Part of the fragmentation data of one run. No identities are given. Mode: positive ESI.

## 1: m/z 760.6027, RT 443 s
strong (>30%): 184.0727
medium (5-30%): 104.1079 185.0775 647.5561 758.5833
weak (<5%): 80.9497 86.0942 101.0719 156.9798 223.7876 279.2014 305.1609 425.8400 757.5753

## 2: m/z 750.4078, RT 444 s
strong (>30%): 184.0712 693.3536 709.3811 710.3868 712.3801
medium (5-30%): 314.2195 325.0802 333.8344 505.1998 523.8278 623.0281 709.7791 711.3866 719.6409

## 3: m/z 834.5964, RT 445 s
strong (>30%): 146.9805 651.5303 775.5267 834.6051
medium (5-30%): 86.0980 184.0728 403.0656 492.2820 650.5823 652.5486 652.5919 653.5311 774.5881 776.5302

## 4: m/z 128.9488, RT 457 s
strong (>30%): 128.9492
medium (5-30%): 87.9440 88.9680 90.9460 111.0776 117.9573 119.9443

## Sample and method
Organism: Homo sapiens
MS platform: maXis
Study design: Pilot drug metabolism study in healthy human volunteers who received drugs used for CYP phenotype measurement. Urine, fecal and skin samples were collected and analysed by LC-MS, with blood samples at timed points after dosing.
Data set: DrugMetabolism
